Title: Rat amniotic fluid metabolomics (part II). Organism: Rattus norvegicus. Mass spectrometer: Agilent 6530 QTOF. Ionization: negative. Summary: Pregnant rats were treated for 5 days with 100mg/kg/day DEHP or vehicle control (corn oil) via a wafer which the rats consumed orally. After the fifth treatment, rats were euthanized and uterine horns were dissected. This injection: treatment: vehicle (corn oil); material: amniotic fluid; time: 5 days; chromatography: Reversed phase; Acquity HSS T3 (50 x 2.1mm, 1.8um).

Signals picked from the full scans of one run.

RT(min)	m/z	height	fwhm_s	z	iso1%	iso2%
0.26	232.914	1.5e3	4	-	-	-
0.44	240.914	1.1e3	10	-	-	-
0.47	164.836	3.3e3	3	-	-	-
0.47	255.823	3.2e3	3	-	-	-
0.47	288.935	3.1e3	3	-	-	-
0.47	207.837	2.1e3	3	-	-	-
0.47	205.840	1.9e3	3	-	-	-
0.47	219.847	1.5e3	4	-	-	-
0.47	265.851	1.3e3	3	-	-	-
0.47	278.911	1.1e3	3	-	-	-
0.47	356.924	1.0e3	3	-	-	-
0.48	208.960	1.6e3	2	-	-	-
0.48	244.965	1.5e3	2	-	-	-
0.49	388.938	4.9e3	2	-	-	-
0.49	170.833	4.4e3	2	-	-	-
0.49	387.940	4.3e3	2	-	-	-
0.49	390.926	4.1e3	2	1	31	-
0.49	170.866	3.9e3	3	-	-	-
0.49	246.961	2.8e3	2	-	-	-
0.49	500.919	1.9e3	3	-	-	-
0.49	376.912	1.8e3	2	-	-	-
0.49	215.868	1.7e3	3	-	-	-
0.49	174.830	1.7e3	2	-	-	-
0.49	265.928	1.6e3	2	-	-	-
0.49	138.920	1.1e3	2	-	-	-
0.49	455.930	1.0e3	2	-	-	-
0.49	372.910	1.0e3	2	-	-	-
0.49	418.895	9.0e2	2	-	-	-
0.49	216.936	3.8e3	4	1	21	-
0.49	487.038	2.1e3	3	-	-	-
0.50	352.911	2.1e3	3	-	-	-
0.50	284.925	2.0e3	2	-	-	-
0.50	478.915	1.5e3	2	-	-	-
0.50	477.922	1.3e3	2	-	-	-
0.51	563.139	4.1e3	4	-	-	-
0.51	465.040	2.9e3	3	-	-	-
0.51	669.004	2.1e3	2	-	-	-
0.51	601.017	1.8e3	2	-	-	-
0.51	496.156	1.6e3	3	-	-	-
0.52	403.032	4.3e3	3	-	-	-
